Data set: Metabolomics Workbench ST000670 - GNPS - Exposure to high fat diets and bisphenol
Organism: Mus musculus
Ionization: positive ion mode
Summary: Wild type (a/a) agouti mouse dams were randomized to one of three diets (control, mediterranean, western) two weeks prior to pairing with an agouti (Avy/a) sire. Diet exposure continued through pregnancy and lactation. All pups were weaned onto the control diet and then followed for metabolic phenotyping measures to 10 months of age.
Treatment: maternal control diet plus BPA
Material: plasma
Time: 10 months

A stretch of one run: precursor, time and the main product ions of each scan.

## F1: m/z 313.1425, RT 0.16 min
149.0224:100 91.0560:52 205.0848:19 295.1968:9 239.0699:8 254.1475:7 307.9521:7 313.1433:6 296.1918:4 121.0282:4 59.0654:3 271.1771:2 59.0497:2

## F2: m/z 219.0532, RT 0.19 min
98.9696:100 195.0044:63 116.9792:58 177.0329:45 195.0406:39 134.9879:35 176.9955:19 152.9986:19 71.9502:12 158.9891:10 203.1332:10 159.0238:9 56.9646:9 202.1075:8 177.0481:7 99.9744:7 140.9673:4 213.9513:4 117.9837:4 159.0405:3 117.0023:3 113.0533:3 193.0587:3 56.9752:2 81.0646:2 178.0123:1 176.0107:1 54.9850:1

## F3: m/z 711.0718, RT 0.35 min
338.0303:100 336.0333:52 444.0303:39 340.0269:37 446.0270:27 499.0265:20 497.0304:19 285.0295:17 391.0290:16 177.0323:15 283.0323:12 179.0290:10 442.0330:10 393.0266:8 389.0330:5 658.0274:5 287.0264:4 495.0331:3 605.0273:3 552.0280:3 551.0295:3 550.0306:2 603.0307:1 181.0260:1

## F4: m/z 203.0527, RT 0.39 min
120.9657:100 203.0516:20 104.9906:5 136.9394:3 162.1132:2

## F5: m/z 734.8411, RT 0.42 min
316.9201:100 594.8760:92 496.9000:75 692.8578:52 734.8407:49 292.8763:46 234.9170:43 332.8946:37 218.9426:37 554.8574:31 512.8725:30 136.9399:28 414.8973:26 456.8849:26 300.9466:22 538.8838:21 398.9228:21 636.8569:21 472.8526:20 570.8326:14 276.9028:14 578.8980:9 308.8526:9 480.9304:8 374.8839:7 390.8542:7 440.9100:6 610.8427:5 612.8563:5 528.8495:5 596.8796:5 498.8982:4 382.9443:4 112.8950:4 236.9166:4 652.8220:3

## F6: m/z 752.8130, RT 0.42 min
752.8106:100 292.8755:81 734.8348:81 654.8333:67 316.9200:63 572.8336:62 554.8630:61 294.8737:58 474.8501:52 594.8799:45 472.8602:43 556.8576:39 392.9066:32 456.8816:31 234.9163:28 636.8719:27 332.8939:27 136.9387:25 578.9046:25 490.8279:22 300.9442:22 218.9426:20 276.9038:19 512.8762:18 414.8951:18 556.9041:16 596.8807:16 572.8893:16 654.8923:16 308.8523:16 588.8013:15 310.8443:15 376.9307:15 496.8979:14 480.9235:13 570.8398:13

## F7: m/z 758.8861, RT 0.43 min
758.8831:100 578.9014:74 316.9197:70 480.9257:62 300.9449:46 496.8995:38 562.9260:32 218.9419:31 660.9050:31 398.9237:26 752.8081:20 594.8758:19 136.9397:19 234.9160:16 464.9501:15 292.8757:12 332.8957:12 414.8961:12 382.9459:11 294.8715:10 654.8358:10 392.9068:9 474.8491:8 464.7864:7 556.8528:6 752.8638:6 562.7607:5 490.8217:5 676.8768:5 734.8298:5 753.4740:5 308.8500:4 572.8318:4 488.8270:4 512.8635:4 594.9129:4

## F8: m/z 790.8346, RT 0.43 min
316.9202:100 790.8325:78 578.9058:68 594.8746:65 496.8997:63 758.8824:62 234.9166:48 610.8528:48 512.8722:45 480.9266:44 300.9481:40 414.8965:38 218.9434:38 332.8911:33 660.9031:24 398.9254:23 562.9277:23 692.8561:23 136.9391:21 528.8550:11 382.9521:8 758.8351:8 292.8729:8 692.9035:7 758.7258:7 464.9511:6 430.8709:5 617.1079:5 284.9726:5 562.7802:5 512.9294:5 392.9073:5 518.8574:5 315.9300:4 382.9382:4 176.8754:4

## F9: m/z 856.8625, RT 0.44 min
316.9203:100 856.8575:89 790.8282:71 594.8812:69 758.8774:64 578.9067:64 496.9005:57 512.8716:57 332.8912:46 398.9223:46 480.9304:41 234.9159:40 300.9445:40 660.9055:39 414.8980:38 692.8473:36 610.8479:30 562.9315:19 136.9384:18 218.9423:16 796.7979:14 610.8674:13 676.8814:12 790.8962:12 790.9250:12 528.8525:11 607.2082:11 758.7715:10 292.8817:10 730.8713:9 791.2599:9 758.7363:9 759.0513:9 390.8527:9 464.9569:8 797.2123:8

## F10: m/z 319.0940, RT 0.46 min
319.0944:100 277.0846:42 138.9378:30 295.0127:29 136.9397:14 220.9396:8 274.9099:8 176.8722:7 236.9175:6 94.9331:5 160.9031:4 294.9297:3 295.1845:3 176.9274:3 173.0194:2 218.9375:2 178.8821:2 295.1303:1 295.1667:1 277.1339:1 222.1210:1 221.0329:1 165.0909:1 145.0665:1 94.9461:1 201.0107:1

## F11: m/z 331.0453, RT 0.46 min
319.0921:100 331.0456:49 287.0557:20 243.0624:17 305.0679:15 277.0847:14 295.0104:13 220.9414:8 261.0779:8 269.0449:7 225.0535:6 274.9054:6 138.9343:6 295.1555:6 199.0766:5 319.1852:5 319.1440:5 125.1075:5 136.9389:3 233.0764:3 217.0499:3 128.0031:3 180.0222:3 72.9627:2 142.0102:2 166.9488:2 217.0847:2 56.9660:2 207.0372:2 112.8960:2 164.0232:2 160.9033:2 319.1199:2 112.0104:2 249.0445:2 245.0471:1

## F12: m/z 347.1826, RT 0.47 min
347.1843:100 234.9169:22 303.0297:15 331.0442:13 136.9424:10 319.0885:8 166.9517:7 302.9714:7 332.8966:7 305.0680:6 249.0501:5 333.1427:5 333.1240:5 331.0848:4 333.2115:4 331.1540:4 319.0317:4 319.1041:4 279.2419:4 176.8780:3 142.1044:3 138.9398:3 120.9637:3 331.2217:3 172.0103:3 163.0039:3 277.0858:3 140.9962:3 250.0601:3 217.0822:2 94.9310:2 115.9851:2 331.1691:2 331.2333:2 331.0715:2 331.1049:2

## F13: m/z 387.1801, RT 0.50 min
105.0698:100 387.1845:51 355.2614:38 373.2729:18 373.1660:16 373.2169:14 121.0660:12 373.1117:8 119.0498:7 227.1958:5 281.0988:5 355.1660:5 355.1939:4 305.0743:3 373.1847:3 159.1149:3 267.1224:3 255.2091:2 147.0647:2 372.9938:2 129.0596:2 355.3030:2 334.1971:2 263.0901:2 261.1129:2 145.1098:2 122.9244:2 199.1488:2 173.1305:2 171.1163:2 373.2383:1 53.0405:1 355.0111:1 294.9370:1 157.1022:1 103.0514:1

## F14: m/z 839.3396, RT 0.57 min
453.1673:100 425.1351:24 839.3389:10 521.3058:4 473.2628:2

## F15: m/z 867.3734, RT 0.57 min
453.1660:100 867.3680:25 454.7200:18 454.5565:17 454.0571:8 454.2439:6 454.3818:6 454.8810:6 454.4102:5 455.0569:5 451.7220:3 454.2876:1 425.1348:1

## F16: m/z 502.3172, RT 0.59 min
502.3136:100 88.1137:67 417.2175:16 88.0767:4 415.2118:4 119.0860:3 434.2436:2 282.1442:1

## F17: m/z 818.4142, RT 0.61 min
453.1660:100 415.2100:96 432.2369:53 387.1788:21 818.4062:20 404.2051:12 119.0856:11 281.1368:6 135.0807:3 267.1220:2 397.2023:2 691.2863:2 437.1936:2 121.0646:2 295.1162:1 454.1684:1 105.0696:1 438.1852:1

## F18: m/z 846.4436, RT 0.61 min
415.2095:100 432.2362:45 846.4375:26 119.0863:13 281.1384:10 135.0811:4 295.1174:2 397.1999:2 413.8848:2

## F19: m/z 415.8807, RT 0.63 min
119.0860:100 120.0892:32 135.0798:9 117.0697:3 133.0646:2 136.0838:2 115.0534:2 91.0544:2 281.1393:2 398.2035:1 107.0866:1 282.1409:1

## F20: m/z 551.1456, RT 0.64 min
453.1659:100 417.2156:28 416.2134:19 415.2071:8 417.2873:6 551.1403:5 417.6849:3 449.2509:2 135.0820:2 119.0848:2 491.1242:1 431.2492:1 136.0841:1 137.0710:1

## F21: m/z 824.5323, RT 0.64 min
453.1662:100 415.2116:53 432.2375:35 417.2155:14 437.1925:10 119.0854:10 551.3174:9 416.2137:7 438.1944:7 824.5233:6 551.1343:5 409.1585:5 551.2670:4 135.0805:3 551.3391:3 491.1478:3 281.1368:2 449.2561:2 416.2524:2 451.7269:1 397.2017:1 467.2671:1 551.2850:1 469.1609:1

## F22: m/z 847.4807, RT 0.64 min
415.2113:100 416.2158:98 432.2385:40 433.2428:39 119.0863:14 281.1385:7 120.0893:4 135.0805:4 282.1412:3 295.1181:2 398.2032:1 397.2014:1

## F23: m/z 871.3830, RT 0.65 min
456.1695:100 455.1678:84 457.1711:57 871.3747:34 454.1687:26 453.1665:12 437.1921:10 851.3911:3 432.2388:2 415.2098:1

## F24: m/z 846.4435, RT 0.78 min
415.2109:100 432.2383:29 846.4418:13 119.0856:9 281.1381:6 135.0801:2 397.2004:1 295.1170:1

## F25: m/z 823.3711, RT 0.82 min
437.1917:100 823.3752:39 409.1736:20 455.1674:12 454.1687:7 453.1681:7 447.2041:3 430.2298:2 447.2621:1

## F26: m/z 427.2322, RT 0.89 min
427.2343:100 59.0624:51 410.3214:14 283.1755:6 344.9861:4 119.0889:4 410.2839:4 391.3164:4 374.2858:3 279.1359:3 363.3238:3 284.1748:3 133.0869:3 262.9789:3 409.3202:2 392.2928:2 216.2022:2 159.0795:1 356.2758:1 355.2653:1 343.2408:1 89.0644:1 177.1144:1 354.0998:1 341.0388:1 135.0817:1 131.0830:1 410.3495:1 175.1296:1 354.2897:1 350.3002:1 345.1523:1 276.1257:1 259.2206:1 234.8748:1 382.2919:1

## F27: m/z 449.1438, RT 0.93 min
449.1491:100 393.0872:100 337.0233:46 435.1591:45 198.9893:30 440.2686:27 423.2397:22 260.9921:12 440.2051:10 311.1142:6 315.1005:6 175.0127:4 431.3118:4 418.2164:4 440.3366:4 133.0637:3 83.0526:2 180.9778:2 440.3043:2 227.0491:2 367.1637:2 440.1531:2 147.1180:2 431.2766:1 229.1605:1 120.0890:1 259.0498:1 181.0252:1 163.0151:1 262.1200:1 119.0886:1 440.1841:1

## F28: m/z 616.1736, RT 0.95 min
616.1756:100 557.1620:14 455.1675:12 455.2494:2 498.1497:2 459.2823:1 614.1936:1

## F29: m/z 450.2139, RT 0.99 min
433.1783:100 450.2157:57 119.0854:55 430.2589:39 251.1280:28 349.0945:19 405.1616:16 133.0646:11 135.0804:8 394.0892:5 293.0331:5 385.2004:5 406.2282:4 397.3116:4 415.3243:3 279.1286:3 414.3629:3 175.0123:3 367.1737:2 413.2040:2 295.2228:2 337.0191:2 299.1006:2 277.2093:2 117.0693:2 338.0269:2 409.1563:2 207.0912:2 393.0882:2 389.9846:2 430.3232:2 430.3043:1 165.0310:1 272.1533:1

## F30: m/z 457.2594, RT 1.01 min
423.1592:100 457.2649:73 381.1078:37 198.9913:29 440.2675:27 161.1300:25 59.0619:25 423.2422:23 365.1357:18 133.0995:13 355.2121:13 180.9819:10 119.0846:9 423.3212:9 401.2084:8 423.2762:7 381.1282:7 373.2251:7 401.3037:6 57.0707:5 279.1311:5 71.0858:5 135.0783:4 423.1970:4 372.9839:4 406.1668:3 355.1749:3 101.0226:2 311.1139:2 159.1153:2 59.0859:2 113.1376:1 345.1405:1 99.0059:1

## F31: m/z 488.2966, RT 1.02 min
488.3020:100 470.3180:93 119.0862:48 440.2736:48 470.2954:47 135.0788:38 423.1590:38 184.0752:37 381.1095:32 457.2725:31 161.1298:30 457.2456:29 453.3370:26 133.0637:26 249.1091:23 457.2929:22 309.1721:22 415.2250:21 177.1244:19 457.1645:18 337.1650:15 423.3560:13 355.2115:12 281.1425:10 133.1057:10 457.3335:9 186.0766:8 417.3387:8 373.2360:8 365.1386:8 161.0448:8 159.1162:8 415.2040:6 185.0754:6 147.0665:5 453.2424:4

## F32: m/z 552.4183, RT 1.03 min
517.3895:100 492.3053:44 435.3052:24 535.4001:24 451.1680:22 491.2335:16 492.2648:14 184.0741:11 499.3833:10 357.2817:9 421.2971:9 337.2062:8 475.2984:8 491.2857:7 385.2869:7 395.0964:7 307.1104:6 363.1734:6 277.2202:6 231.1755:5 355.2627:5 481.3772:5 475.2070:5 463.3565:4 249.1861:4 433.2945:4 423.1571:4 488.2481:4 419.2323:3 417.3012:3 403.2877:3 125.0975:3 358.1548:3 131.0848:3 205.1580:3 157.1241:3

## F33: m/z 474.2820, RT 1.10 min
468.3076:100 184.0729:24 119.0852:22 450.2988:10 439.2492:8 59.0623:8 261.1114:8 263.1270:7 457.2560:5 415.2117:4 135.0807:4 161.1344:3 372.3040:3 456.2819:3 133.0633:2 377.3216:2 468.3954:2 285.2435:1 60.0844:1 258.1100:1 305.1732:1

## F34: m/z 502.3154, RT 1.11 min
494.3224:100 184.0723:28 502.3143:24 476.3139:9 119.0852:4 88.1124:4 261.1118:2 263.1274:2 439.2472:1 494.2452:1 311.2564:1 161.1308:1 125.0005:1

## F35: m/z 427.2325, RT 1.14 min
313.1185:100 219.1415:56 386.2047:55 369.2029:50 59.0628:44 215.1427:43 369.1769:38 427.2370:34 386.2442:30 341.0919:28 187.1073:23 386.3329:21 149.0242:16 201.1253:14 183.1138:13 173.1341:13 161.0923:11 159.0872:11 279.0856:11 159.0777:10 159.1091:8 313.1416:8 131.0878:5 427.2266:5 88.1130:4 133.0659:3

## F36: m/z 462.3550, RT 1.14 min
460.2692:100 415.2096:78 281.1368:14 417.2146:12 419.1827:12 440.3596:11 135.0796:11 445.3318:10 462.3593:8 223.1692:8 458.7873:6 423.3354:6 119.0839:5 409.3047:5 187.1100:4 427.3243:4 460.3087:3 238.1794:3 425.2263:3 419.1660:3 163.1467:3 231.1003:3 283.1732:3 120.0902:3 295.1177:2 460.3524:2 153.0919:2 159.1174:2 169.1123:2 125.0602:2 117.0715:1 189.1693:1 425.2466:1 133.0614:1 369.1894:1 353.3097:1

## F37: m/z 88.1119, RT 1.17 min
88.1126:100 70.0685:12

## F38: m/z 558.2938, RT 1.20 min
558.2949:100 518.3224:23 499.2198:22 184.0729:6 162.9534:4 473.2646:2 500.3145:2 337.2705:1 397.2016:1 459.2259:1 263.1328:1 556.5134:1 502.2618:1 86.0959:1 415.2117:1 442.2561:1 435.1614:1 399.3387:1

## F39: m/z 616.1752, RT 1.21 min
616.1746:100 566.3199:97 507.2466:58 558.2925:19 557.1622:12 383.2560:7 499.2152:4 361.2719:3 518.3251:3 146.9823:3 498.1463:3 542.3254:1 337.2729:1 566.3807:1

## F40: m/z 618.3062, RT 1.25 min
618.3054:100 606.2925:59 547.2203:17 558.2855:16 590.3185:13 531.2437:8 502.2608:6 337.2068:4 473.1953:4 559.1645:3 499.2095:3 104.1067:3 439.1927:3 443.1875:2 319.1948:2 582.2917:1 544.3326:1 254.9922:1 604.3884:1 616.3320:1 162.9488:1 606.4008:1
